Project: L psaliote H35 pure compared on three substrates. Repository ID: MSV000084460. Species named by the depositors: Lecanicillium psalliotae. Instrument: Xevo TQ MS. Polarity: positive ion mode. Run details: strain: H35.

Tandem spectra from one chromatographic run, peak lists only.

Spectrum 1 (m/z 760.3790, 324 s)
idx;mass/charge;rel. int.
1;73.0320;19
2;86.0945;19
3;127.0469;20
4;155.0694;50
5;184.0728;48
6;193.0502;30
7;195.0712;24
8;245.0990;84
9;265.0732;76
10;289.1291;50
11;309.0994;58
12;409.1518;35
13;427.9733;18
14;437.1294;19
15;481.1696;100
16;482.1753;50
17;500.3157;25
18;525.1975;56
19;526.4009;24
20;555.8128;42
21;601.5552;24
22;612.1314;35

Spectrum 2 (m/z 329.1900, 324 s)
idx;mass/charge;rel. int.
1;171.8511;18
2;173.8697;36
3;179.9772;34
4;189.8654;18
5;197.8942;17
6;201.8862;25
7;202.8752;66
8;204.8526;21
9;206.8498;28
10;217.1882;18
11;217.8972;35
12;218.8631;37
13;245.8851;65
14;246.8650;100
15;246.8813;58
16;247.8737;21
17;250.8622;17
18;255.9486;18
19;284.1319;21
20;284.1630;30
21;287.1461;22
22;290.8665;17

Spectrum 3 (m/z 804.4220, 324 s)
idx;mass/charge;rel. int.
1;155.0739;8
2;184.0698;6
3;185.0731;8
4;265.0704;6
5;289.1258;4
6;309.0965;6
7;426.0437;4
8;481.1751;7
9;502.3268;11
10;524.3073;4
11;525.1922;14
12;599.5056;15
13;600.5056;5
14;621.4859;100
15;622.4866;30
16;623.4861;6
17;711.4596;5
18;745.4815;50
19;746.4811;29

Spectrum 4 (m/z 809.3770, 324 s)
idx;mass/charge;rel. int.
1;104.1093;11
2;133.1070;5
3;184.0755;13
4;310.1724;6
5;313.9480;5
6;444.2620;4
7;462.6618;16
8;466.0312;5
9;502.3327;100
10;503.3365;22
11;504.3386;11
12;509.9850;6
13;520.2434;9
14;521.1721;4
15;554.1372;6
16;594.0645;5
17;599.4913;6
18;599.5118;5
19;600.5009;7
20;629.2083;5
21;659.4180;5
22;729.1216;7

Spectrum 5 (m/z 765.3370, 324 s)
idx;mass/charge;rel. int.
1;120.9626;27
2;146.9309;33
3;179.0312;66
4;379.0903;25
5;383.9484;34
6;452.3035;42
7;457.0202;28
8;512.2176;36
9;540.1428;45
10;579.0027;29
11;581.0798;34
12;601.5168;42
13;604.4992;47
14;612.7498;38
15;627.5263;26
16;640.5033;32
17;651.5883;48
18;678.2710;33
19;684.2455;38
20;694.9296;52
21;719.2507;100
22;720.2507;57

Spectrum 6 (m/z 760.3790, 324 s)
idx;mass/charge;rel. int.
1;155.0696;32
2;184.0730;69
3;221.0429;21
4;245.1060;43
5;265.0655;46
6;265.0790;23
7;309.0952;100
8;310.1007;20
9;374.9012;26
10;409.1434;52
11;409.2961;24
12;433.8725;25
13;437.1407;29
14;467.7741;23
15;481.1728;59
16;582.2349;21
17;599.4988;22
18;603.5049;40
19;618.5237;23
20;637.4703;25
21;639.4787;23
22;661.9761;20

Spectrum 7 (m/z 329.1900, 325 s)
idx;mass/charge;rel. int.
1;100.9606;17
2;160.9899;18
3;172.8470;24
4;172.8620;26
5;189.8731;17
6;195.9286;36
7;202.8676;36
8;204.8542;23
9;204.9760;16
10;217.8896;41
11;218.8869;22
12;242.1370;39
13;244.9425;27
14;245.8772;100
15;246.8607;20
16;246.8846;34
17;247.8794;18
18;248.0643;37
19;264.8690;23
20;288.1342;34
21;288.1472;24
22;313.2810;19

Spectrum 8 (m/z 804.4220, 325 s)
idx;mass/charge;rel. int.
1;146.9842;7
2;155.0716;4
3;184.0742;5
4;289.1288;5
5;309.0942;7
6;465.2376;5
7;599.5057;16
8;600.4997;6
9;621.4841;100
10;622.4886;44
11;623.4909;8
12;745.4789;63
13;746.4797;33
14;747.4819;7

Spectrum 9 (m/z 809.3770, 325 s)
idx;mass/charge;rel. int.
1;89.0651;5
2;184.0671;8
3;184.0798;4
4;421.1348;4
5;473.1588;8
6;502.3291;100
7;503.3289;17
8;504.3452;5
9;520.2261;19
10;599.5048;16
11;607.0179;5
12;660.8738;4
13;686.9430;5

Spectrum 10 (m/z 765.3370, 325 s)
idx;mass/charge;rel. int.
1;109.1028;30
2;117.0718;33
3;309.1016;100
4;312.2796;31
5;337.2633;59
6;409.2249;31
7;423.4630;39
8;442.2372;42
9;503.3498;28
10;506.0839;59
11;511.8277;51
12;521.1777;77
13;548.3779;45
14;560.9345;27
15;561.0930;45
16;567.5475;50
17;601.4634;59
18;621.3489;51
19;638.2795;31
20;719.2564;69
21;721.5096;34
22;722.6053;45

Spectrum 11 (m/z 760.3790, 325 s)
idx;mass/charge;rel. int.
1;67.0516;46
2;86.0982;34
3;149.0248;17
4;184.0709;52
5;184.0813;23
6;185.0765;48
7;221.0814;54
8;245.1042;48
9;265.0717;68
10;289.1334;35
11;309.0962;100
12;391.1367;29
13;432.1454;17
14;437.1480;41
15;481.1721;59
16;483.1884;27
17;563.8583;18
18;600.9946;20
19;608.3519;16
20;640.6491;26
21;665.0584;16
22;678.0376;31

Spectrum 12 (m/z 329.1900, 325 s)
idx;mass/charge;rel. int.
1;98.9791;27
2;137.0613;27
3;189.8712;35
4;201.8879;29
5;202.8774;23
6;217.8867;29
7;218.8850;28
8;239.0149;19
9;242.1346;36
10;245.8640;19
11;245.8794;60
12;246.8568;57
13;246.8851;100
14;247.8868;30
15;251.0655;43
16;288.0391;46
17;290.0209;46
18;290.0845;25
19;290.8578;26
20;310.0639;22
21;310.3107;27
22;329.1941;87

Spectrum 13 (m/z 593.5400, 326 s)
idx;mass/charge;rel. int.
1;65.9143;73
2;104.1105;52
3;104.8617;39
4;111.8735;60
5;120.1456;46
6;121.1443;40
7;123.1219;55
8;142.0529;62
9;147.1128;47
10;172.0044;44
11;189.1495;47
12;204.2459;44
13;263.2247;63
14;334.1537;73
15;338.1667;42
16;407.6666;99
17;411.9848;100
18;454.0154;42
19;477.7668;73
20;506.1390;39

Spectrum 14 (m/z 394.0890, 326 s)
idx;mass/charge;rel. int.
1;113.9691;56
2;135.1172;23
3;140.8718;24
4;203.1864;30
5;215.1816;31
6;217.8808;32
7;243.2037;26
8;252.8988;23
9;254.8702;59
10;255.7864;22
11;264.8304;22
12;271.7795;51
13;294.9730;34
14;297.2938;51
15;312.8083;100
16;313.8113;83
17;315.8131;50
18;321.1961;24
19;345.0972;42
20;349.0634;25
21;355.2605;24
22;377.2017;62

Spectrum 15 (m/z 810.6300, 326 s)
idx;mass/charge;rel. int.
1;118.0947;5
2;155.0799;5
3;184.0726;20
4;195.1232;5
5;337.1737;7
6;378.1965;8
7;502.3300;100
8;502.5134;7
9;503.3328;37
10;504.3416;5
11;505.9001;6
12;520.2391;11
13;522.2300;4
14;540.9719;17
15;541.1987;7
16;563.3249;9
17;594.4760;6
18;599.5132;19
19;600.5010;6
20;661.2083;6
21;712.9727;5
22;764.2919;6

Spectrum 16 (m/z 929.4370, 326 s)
idx;mass/charge;rel. int.
1;104.1046;18
2;184.1356;16
3;282.9890;79
4;329.0039;68
5;415.2653;17
6;484.1397;15
7;502.3250;49
8;503.3345;100
9;515.2141;17
10;549.4701;20
11;569.4899;24
12;599.4946;28
13;602.2574;27
14;620.5427;25
15;626.8691;31
16;740.3781;22
17;757.2437;35
18;759.2314;41
19;817.6924;52
20;848.1024;18
21;879.6307;18
22;927.5998;36

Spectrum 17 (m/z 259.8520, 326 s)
idx;mass/charge;rel. int.
1;60.0031;10
2;104.9728;9
3;133.0020;100
4;134.9975;14
5;156.9145;14
6;159.0563;4
7;176.9633;6
8;178.0275;9
9;217.9551;5
10;219.0476;8
11;219.0604;11
12;219.9508;4
13;219.9867;6

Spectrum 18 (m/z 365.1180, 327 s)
idx;mass/charge;rel. int.
1;123.1176;20
2;171.1293;21
3;171.9884;34
4;202.9041;24
5;205.8597;23
6;215.8844;29
7;219.8689;21
8;242.7964;24
9;244.1072;38
10;261.8357;29
11;266.8215;20
12;283.0978;44
13;283.8538;26
14;294.1837;23
15;316.7354;24
16;323.1638;38
17;323.2695;47
18;325.9871;20
19;326.9592;35
20;327.0815;100
21;327.1587;20
22;328.0816;55

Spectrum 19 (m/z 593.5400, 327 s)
idx;mass/charge;rel. int.
1;81.0692;40
2;83.0835;40
3;85.1043;38
4;95.0855;45
5;124.1135;71
6;148.9878;37
7;236.1224;38
8;245.2289;67
9;313.2690;100
10;337.2848;41
11;393.7046;61
12;415.3027;30
13;417.7544;32
14;446.2265;39
15;495.2663;81
16;503.0207;57
17;503.3334;43
18;506.2150;41
19;541.1624;34
20;547.1841;46
21;547.3087;84
22;552.3388;41

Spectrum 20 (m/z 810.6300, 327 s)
idx;mass/charge;rel. int.
1;184.0681;9
2;184.0820;9
3;335.1668;4
4;384.9027;5
5;481.3471;5
6;502.3267;100
7;502.4152;5
8;503.3286;29
9;503.4329;4
10;522.2235;8
11;599.5057;20
12;600.4921;7
13;622.5715;10
14;625.9459;4
15;655.6027;5
16;682.2422;5

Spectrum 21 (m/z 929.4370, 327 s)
idx;mass/charge;rel. int.
1;86.0953;29
2;184.0759;29
3;239.0036;36
4;282.9775;75
5;282.9927;100
6;283.9974;24
7;473.0491;23
8;502.3190;30
9;502.3456;32
10;503.3278;33
11;503.3537;25
12;517.5823;37
13;547.6896;29
14;551.2128;60
15;599.4875;24
16;599.5150;33
17;605.3724;28
18;619.2550;38
19;620.2593;25
20;736.4391;27
21;817.1072;26
22;927.7455;43

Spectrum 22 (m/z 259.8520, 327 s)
idx;mass/charge;rel. int.
1;60.0034;5
2;123.1220;5
3;133.0019;100
4;134.9999;7
5;155.0718;5
6;160.9072;6
7;161.1328;7
8;168.0245;8
9;176.9290;5
10;178.8966;5
11;180.0215;4
12;180.0341;13
13;216.1535;6
14;219.0576;13

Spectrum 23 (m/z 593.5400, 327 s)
idx;mass/charge;rel. int.
1;97.1028;52
2;107.0913;39
3;141.1262;36
4;207.1859;77
5;247.0634;48
6;263.2353;37
7;281.2476;50
8;311.1071;47
9;313.2703;65
10;323.0010;87
11;399.7597;58
12;400.3867;40
13;403.1614;36
14;420.1136;41
15;421.0582;41
16;454.0109;73
17;502.3455;41
18;512.1248;100
19;532.1976;43
20;541.4691;54
21;547.1750;87
22;575.5124;59

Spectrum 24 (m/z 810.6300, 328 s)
idx;mass/charge;rel. int.
1;184.0749;9
2;297.0459;8
3;335.1606;17
4;339.2768;8
5;363.9811;6
6;367.4452;10
7;378.1804;6
8;399.0664;6
9;443.2557;7
10;445.1089;6
11;492.7595;7
12;499.1788;7
13;500.3092;5
14;502.3281;100
15;503.3282;24
16;504.3345;6
17;521.2463;5
18;560.2564;7
19;599.5076;22
20;600.5068;11
21;626.9636;8
22;738.2474;7

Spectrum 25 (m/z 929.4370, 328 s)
idx;mass/charge;rel. int.
1;104.1024;48
2;179.9288;43
3;208.0757;48
4;239.0015;19
5;282.9892;100
6;283.0075;34
7;401.0938;20
8;421.3819;18
9;502.3286;96
10;573.4869;32
11;584.3678;41
12;599.2676;29
13;600.4921;27
14;613.4882;27
15;619.2754;30
16;620.2459;53
17;647.4868;22
18;704.7959;20
19;830.6650;24
20;836.4550;31
21;836.4863;40
22;892.1277;65

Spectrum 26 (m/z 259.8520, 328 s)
idx;mass/charge;rel. int.
1;109.0992;5
2;133.0025;100
3;133.9986;4
4;134.0688;4
5;134.9970;11
6;150.9199;6
7;159.0113;4
8;178.9670;6
9;179.9699;5
10;189.8591;7
11;218.9215;6
12;219.0258;4
13;219.0590;5
14;245.1574;4
15;249.1809;8

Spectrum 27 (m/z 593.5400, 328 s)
idx;mass/charge;rel. int.
1;121.1006;49
2;133.1085;27
3;155.0710;20
4;161.0379;25
5;161.1350;54
6;239.2416;21
7;241.0975;20
8;256.0410;29
9;257.0847;18
10;263.2422;24
11;296.0686;20
12;313.2802;19
13;337.2597;19
14;340.2837;20
15;388.4638;18
16;446.2265;18
17;502.3306;24
18;506.1464;62
19;517.2018;21
20;521.1607;19
21;548.1788;41
22;571.7274;100

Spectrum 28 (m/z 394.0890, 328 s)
idx;mass/charge;rel. int.
1;89.0562;15
2;115.9661;56
3;155.0680;18
4;200.9838;45
5;229.0021;12
6;249.9348;13
7;254.8656;23
8;269.0983;14
9;270.7869;16
10;271.1269;20
11;271.7782;22
12;272.7824;13
13;295.1869;14
14;312.8077;100
15;314.9756;11
16;315.8186;19
17;336.1797;17
18;349.0665;12
19;349.1924;15
20;355.1085;16
21;358.0472;14
22;367.7208;11

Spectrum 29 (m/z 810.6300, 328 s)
idx;mass/charge;rel. int.
1;184.0646;7
2;184.0778;22
3;363.9876;5
4;424.7209;4
5;443.2532;7
6;497.3500;5
7;502.3299;100
8;503.3383;29
9;504.3360;7
10;518.2431;7
11;520.2567;9
12;529.3646;5
13;539.5736;6
14;599.4801;8
15;599.5089;8
16;600.5015;5
17;601.5143;5
18;722.4420;4
19;772.4800;6

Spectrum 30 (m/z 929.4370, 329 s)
idx;mass/charge;rel. int.
1;104.1016;45
2;105.1107;17
3;173.0839;18
4;184.0719;17
5;232.0973;22
6;282.9921;100
7;283.9909;24
8;309.1006;16
9;477.8942;16
10;502.3320;73
11;503.3223;61
12;535.8428;18
13;538.5723;26
14;541.5211;19
15;560.1143;25
16;579.9227;17
17;599.5034;60
18;600.5214;21
19;619.2568;37
20;691.2029;30
21;750.3652;24
22;836.4892;39

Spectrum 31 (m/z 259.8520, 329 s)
idx;mass/charge;rel. int.
1;72.0302;8
2;79.0547;7
3;109.0619;6
4;133.0025;100
5;134.0049;5
6;134.9928;7
7;171.1284;5
8;178.9586;5
9;219.0560;16

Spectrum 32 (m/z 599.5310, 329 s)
idx;mass/charge;rel. int.
1;81.0704;26
2;135.1221;27
3;149.1303;28
4;165.0178;31
5;175.1503;48
6;241.1967;29
7;263.2348;91
8;287.9127;48
9;297.9560;36
10;319.2637;35
11;356.1377;26
12;381.9955;31
13;413.2908;37
14;433.7651;27
15;439.3267;24
16;463.6562;27
17;499.1196;23
18;505.1453;28
19;523.7626;100
20;524.7780;41
21;558.3689;23
22;581.4429;27

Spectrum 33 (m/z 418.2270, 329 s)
idx;mass/charge;rel. int.
1;112.0768;8
2;183.0450;7
3;184.0728;40
4;241.8388;7
5;291.0517;9
6;307.1048;8
7;315.2760;9
8;317.1756;12
9;319.1974;8
10;322.1149;13
11;333.1619;30
12;334.1675;7
13;335.0276;9
14;335.1627;100
15;336.1672;45
16;337.1714;21
17;337.1883;27
18;338.1901;7
19;349.6901;15
20;359.0978;11
21;363.1743;16
22;364.1792;10

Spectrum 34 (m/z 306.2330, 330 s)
idx;mass/charge;rel. int.
1;81.0706;23
2;149.0211;53
3;156.8802;23
4;156.8919;39
5;176.9978;20
6;184.8812;69
7;193.0494;100
8;223.8695;22
9;227.8638;27
10;251.0550;24
11;252.9641;41
12;258.0754;20
13;260.1597;19
14;265.0669;37
15;265.1273;21
16;265.2061;23
17;266.0866;17
18;267.0060;25
19;267.1051;17
20;268.8926;18
21;294.1026;17
22;299.1796;26

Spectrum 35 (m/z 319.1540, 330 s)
idx;mass/charge;rel. int.
1;109.0342;8
2;135.1144;8
3;161.9261;6
4;164.8755;6
5;169.8705;10
6;189.9135;6
7;195.0342;6
8;197.8616;5
9;197.9073;6
10;199.8615;11
11;211.8904;6
12;219.8581;10
13;221.8553;7
14;238.9019;8
15;239.8912;20
16;275.2820;8
17;279.0924;100
18;280.0913;16
19;281.0189;9
20;282.0648;8
21;303.1372;6
22;303.1692;10

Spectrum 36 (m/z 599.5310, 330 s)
idx;mass/charge;rel. int.
1;83.0843;37
2;93.0672;72
3;95.0835;51
4;104.1124;46
5;105.0698;62
6;121.0980;67
7;123.1204;38
8;147.1168;32
9;243.0693;44
10;263.2350;100
11;263.2467;40
12;265.2464;55
13;296.8945;33
14;307.9439;33
15;334.7785;32
16;422.0341;69
17;435.6870;35
18;455.0764;32
19;477.1204;37
20;478.4878;62
21;509.0878;35
22;543.3153;35

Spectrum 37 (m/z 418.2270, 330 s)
idx;mass/charge;rel. int.
1;184.0746;17
2;221.0447;10
3;251.0518;7
4;270.2791;32
5;271.2833;8
6;281.9996;7
7;291.0359;7
8;306.7626;8
9;318.1846;9
10;334.1447;7
11;334.1695;17
12;335.0244;10
13;335.1663;100
14;336.1678;9
15;336.2157;8
16;336.8337;7
17;337.1750;14
18;363.1759;7
19;379.1950;6
20;386.3084;10
21;399.2785;9
22;402.3434;9

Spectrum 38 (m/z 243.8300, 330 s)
idx;mass/charge;rel. int.
1;57.9366;19
2;93.0672;86
3;95.0886;24
4;113.0563;53
5;120.9525;29
6;133.1040;19
7;138.9862;41
8;147.1214;19
9;152.9843;35
10;155.0699;49
11;159.0811;26
12;163.9628;22
13;173.0884;36
14;185.0729;20
15;201.9403;100
16;203.9181;23
17;206.9303;61
18;219.0575;24
19;227.0657;19
20;231.1277;71
21;242.2188;19
22;242.2872;61

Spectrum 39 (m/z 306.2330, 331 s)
idx;mass/charge;rel. int.
1;81.0740;14
2;86.0966;29
3;113.0553;19
4;113.0981;16
5;149.0184;28
6;156.8897;84
7;157.8881;21
8;184.8829;100
9;193.0508;25
10;213.0712;18
11;217.8652;15
12;222.1820;24
13;223.8695;47
14;224.1023;18
15;225.0309;43
16;261.1623;18
17;265.0632;50
18;265.0784;93
19;266.9961;20
20;267.1366;15
21;277.0953;16
22;279.0956;16

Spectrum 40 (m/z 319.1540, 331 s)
idx;mass/charge;rel. int.
1;165.0883;11
2;170.8683;12
3;190.9028;15
4;199.8571;11
5;208.9108;13
6;211.8760;12
7;211.8928;12
8;219.1639;13
9;220.8534;11
10;233.9070;18
11;240.8940;13
12;252.2325;11
13;262.8762;12
14;277.0509;28
15;279.0966;100
16;280.0992;15
17;281.0546;33
18;281.1054;30
19;282.2238;43
20;282.2756;20
21;303.1427;17
22;303.1851;12

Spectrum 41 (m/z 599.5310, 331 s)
idx;mass/charge;rel. int.
1;81.0704;22
2;89.0607;11
3;107.0871;10
4;109.1032;16
5;119.0835;11
6;121.1003;10
7;135.1164;17
8;175.1543;17
9;193.0501;11
10;203.1857;11
11;245.2221;18
12;263.2332;21
13;314.0944;13
14;339.2956;15
15;369.1447;12
16;376.6595;11
17;418.0320;11
18;450.2417;10
19;476.0623;10
20;506.0953;18
21;543.4584;11
22;599.5274;100

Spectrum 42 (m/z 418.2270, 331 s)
idx;mass/charge;rel. int.
1;86.0954;10
2;107.0814;7
3;184.0699;18
4;185.0762;15
5;187.0013;13
6;193.0495;11
7;237.1708;13
8;240.0783;10
9;270.2799;21
10;304.1870;7
11;309.1032;15
12;319.1902;7
13;335.0057;8
14;335.0387;9
15;335.0919;10
16;335.1636;100
17;335.1872;14
18;336.1726;27
19;336.9076;8
20;337.1727;23
21;337.9176;7
22;361.9321;9

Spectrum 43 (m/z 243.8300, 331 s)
idx;mass/charge;rel. int.
1;73.0838;34
2;79.0519;40
3;101.1109;34
4;104.9773;25
5;124.0922;63
6;139.9857;31
7;155.0664;33
8;155.0863;37
9;156.0791;34
10;159.1077;75
11;160.9141;39
12;160.9541;29
13;161.9195;34
14;162.0085;51
15;164.9046;29
16;168.9785;37
17;186.0867;24
18;202.9296;23
19;205.9404;51
20;207.9112;40
21;238.1182;34
22;242.2767;100

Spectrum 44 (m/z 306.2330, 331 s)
idx;mass/charge;rel. int.
1;105.0729;12
2;110.9822;10
3;119.0910;13
4;149.0255;19
5;156.8857;24
6;179.9165;14
7;180.0333;10
8;184.0638;9
9;184.8846;100
10;185.8825;28
11;193.0500;47
12;199.1147;10
13;223.8615;23
14;223.8717;21
15;223.9110;21
16;223.9296;9
17;225.0209;12
18;235.0052;20
19;262.1219;9
20;265.0670;32
21;267.0813;12
22;292.2001;16

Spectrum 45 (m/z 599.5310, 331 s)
idx;mass/charge;rel. int.
1;81.0698;77
2;93.0708;100
3;95.0842;53
4;105.0692;92
5;109.1011;88
6;135.0835;55
7;135.1165;68
8;161.1377;53
9;166.1336;46
10;173.0802;47
11;175.2119;48
12;245.2205;69
13;263.2331;66
14;264.2413;54
15;265.2530;82
16;277.9863;53
17;320.0571;51
18;407.0323;55
19;535.1428;61
20;545.7629;66
21;576.3185;98
22;585.0509;45

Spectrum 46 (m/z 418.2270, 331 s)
idx;mass/charge;rel. int.
1;105.1106;5
2;163.0196;6
3;184.0695;17
4;184.0827;9
5;199.1413;5
6;251.0456;10
7;264.8788;6
8;277.0700;7
9;305.1020;5
10;307.1051;17
11;317.1779;9
12;318.2841;8
13;328.9138;13
14;333.1471;13
15;335.1647;100
16;335.8897;5
17;336.1737;39
18;337.1719;10
19;363.1844;7
20;381.2008;7
21;397.7155;6
22;405.7301;5

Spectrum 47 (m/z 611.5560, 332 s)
idx;mass/charge;rel. int.
1;67.0528;31
2;81.0721;43
3;119.0836;51
4;161.1332;97
5;162.1348;35
6;235.2466;31
7;245.2165;35
8;245.2289;100
9;246.2265;66
10;263.2376;82
11;277.2201;58
12;281.0317;39
13;313.2771;86
14;337.2690;58
15;338.2800;44
16;355.0662;62
17;392.2892;39
18;503.3317;32
19;515.3638;32
20;531.6348;36
21;545.1686;49
22;600.5251;51

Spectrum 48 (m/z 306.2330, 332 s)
idx;mass/charge;rel. int.
1;93.0650;25
2;98.0634;21
3;98.9979;11
4;140.8956;12
5;149.0176;12
6;150.0515;10
7;156.8925;37
8;182.8660;13
9;184.8846;100
10;184.9939;21
11;193.0474;30
12;206.9307;38
13;207.0932;10
14;217.8568;13
15;223.8534;12
16;236.1702;11
17;241.9059;12
18;247.9481;12
19;265.0666;28
20;266.0794;12
21;268.2604;21
22;300.9366;12

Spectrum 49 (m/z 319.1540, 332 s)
idx;mass/charge;rel. int.
1;71.0882;7
2;93.0685;7
3;131.8816;11
4;161.9135;8
5;170.8701;8
6;173.8759;7
7;194.0290;7
8;196.8616;9
9;197.8695;8
10;198.8646;22
11;203.0483;7
12;212.8913;7
13;219.1585;12
14;228.0547;10
15;236.9146;10
16;237.8462;16
17;239.9329;9
18;260.1898;22
19;279.0933;100
20;280.0967;23
21;281.0538;37
22;282.2181;9

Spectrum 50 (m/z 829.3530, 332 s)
idx;mass/charge;rel. int.
1;184.0735;66
2;443.2596;23
3;502.3264;100
4;503.3298;52
5;504.3445;24
6;517.2100;15
7;541.1287;48
8;542.2332;19
9;545.1647;23
10;547.1713;27
11;599.2424;21
12;599.5007;60
13;600.5148;16
14;602.5117;26
15;604.6863;28
16;619.2602;20
17;712.2108;32
18;757.2309;38
19;759.1081;19
20;761.2608;17
21;783.2578;48
22;784.2498;46

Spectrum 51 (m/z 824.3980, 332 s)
idx;mass/charge;rel. int.
1;149.0236;28
2;155.0699;16
3;184.0740;16
4;193.0461;11
5;265.0713;71
6;266.0738;15
7;281.1005;14
8;289.1295;18
9;309.0949;100
10;310.0997;18
11;429.1203;22
12;430.1194;15
13;473.1302;18
14;473.1555;21
15;481.1831;12
16;501.1417;23
17;525.1887;22
18;545.1474;21
19;545.1670;94
20;546.1639;37
21;609.7123;11
22;673.2383;20

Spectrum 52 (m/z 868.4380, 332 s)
idx;mass/charge;rel. int.
1;155.0692;12
2;193.0401;10
3;193.0546;15
4;237.0749;8
5;265.0715;66
6;281.1036;20
7;289.1290;8
8;299.2356;12
9;303.0919;10
10;309.0984;100
11;310.0990;28
12;386.0982;14
13;473.1419;36
14;474.1577;14
15;502.3270;11
16;525.1984;25
17;535.3821;10
18;545.1641;38
19;546.1766;15
20;547.1716;9
21;599.5135;20
22;762.2817;8

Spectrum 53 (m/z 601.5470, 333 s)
idx;mass/charge;rel. int.
1;84.0846;68
2;87.0465;37
3;106.0679;96
4;123.1160;53
5;131.0896;47
6;133.0822;52
7;135.1207;49
8;149.1339;43
9;157.1102;76
10;161.1245;70
11;215.0130;40
12;245.0555;36
13;248.1036;35
14;265.2497;43
15;289.0407;35
16;301.2370;38
17;376.0700;100
18;474.6886;90
19;502.0563;65
20;519.1189;41
21;525.1788;53
22;592.0733;38

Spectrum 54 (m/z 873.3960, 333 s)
idx;mass/charge;rel. int.
1;139.1172;14
2;155.0720;10
3;275.9766;11
4;310.1059;10
5;336.1589;11
6;358.1430;11
7;501.1288;12
8;502.3248;100
9;503.3142;11
10;503.3374;23
11;592.2221;21
12;594.2153;13
13;596.4783;10
14;597.4868;10
15;600.5117;25
16;628.5318;10
17;683.3608;10
18;694.3269;10
19;764.4293;15
20;769.5015;15
21;850.9808;10
22;863.1095;27

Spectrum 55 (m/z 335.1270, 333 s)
idx;mass/charge;rel. int.
1;79.0558;55
2;107.0864;49
3;112.9883;57
4;139.0029;62
5;149.0980;58
6;151.0595;59
7;151.1583;61
8;153.1337;46
9;170.9911;47
10;182.9986;54
11;187.0032;64
12;198.0702;54
13;215.8913;81
14;217.8643;92
15;225.0413;100
16;234.9415;59
17;252.8293;72
18;258.1542;66
19;265.0768;54
20;289.1858;66
21;332.1428;62
22;335.1226;72

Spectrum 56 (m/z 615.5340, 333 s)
idx;mass/charge;rel. int.
1;104.1056;39
2;133.0971;49
3;161.1306;36
4;163.1495;34
5;263.2390;34
6;272.0299;37
7;282.9843;44
8;335.1612;34
9;336.3414;68
10;351.2495;39
11;357.7678;40
12;369.9884;35
13;407.1008;39
14;455.3639;60
15;493.0964;33
16;493.3954;34
17;517.2278;100
18;540.9949;96
19;545.4387;66
20;564.5601;50
21;597.4719;55
22;615.5334;34

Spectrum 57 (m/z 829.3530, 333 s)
idx;mass/charge;rel. int.
1;104.1097;9
2;184.0710;43
3;281.0493;19
4;333.1442;9
5;416.0619;10
6;496.5970;19
7;502.3308;100
8;503.3201;21
9;547.1860;21
10;573.2614;12
11;591.7383;11
12;599.5023;13
13;600.5040;9
14;619.2748;9
15;643.2324;10
16;700.0298;13
17;702.2599;12
18;730.4698;10
19;759.2593;14
20;783.2523;49
21;784.2568;19
22;785.2490;45

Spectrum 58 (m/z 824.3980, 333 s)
idx;mass/charge;rel. int.
1;73.0267;6
2;149.0179;7
3;245.1063;26
4;265.0727;46
5;281.1010;13
6;309.0961;100
7;310.1042;16
8;429.1161;13
9;430.1231;6
10;473.1495;23
11;481.1713;11
12;501.1376;33
13;502.1348;11
14;502.3358;6
15;525.1949;11
16;545.1625;34
17;546.1693;13
18;580.9936;12
19;592.2363;7
20;639.4849;6
21;640.4982;6
22;679.0478;7

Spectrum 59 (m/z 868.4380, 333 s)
idx;mass/charge;rel. int.
1;149.0198;16
2;149.0290;15
3;155.0685;73
4;184.0661;20
5;265.0672;57
6;281.0963;23
7;282.1040;18
8;309.0962;100
9;310.0997;21
10;311.1223;14
11;473.1434;35
12;474.1501;15
13;481.1838;19
14;502.3169;19
15;502.3360;16
16;518.3942;18
17;526.2040;33
18;545.1660;82
19;546.1516;22
20;599.5046;39
21;624.1013;24
22;689.2504;15

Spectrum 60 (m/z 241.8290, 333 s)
idx;mass/charge;rel. int.
1;100.1130;81
2;100.9355;19
3;111.0385;23
4;114.9582;22
5;145.0980;39
6;155.0786;80
7;155.2005;55
8;155.9557;19
9;160.9090;23
10;162.9142;23
11;169.0671;19
12;179.0012;19
13;183.9365;25
14;184.0108;43
15;184.9363;19
16;200.0348;25
17;200.2065;24
18;201.0513;27
19;202.9370;19
20;209.0632;24
21;220.2346;21
22;223.1530;100
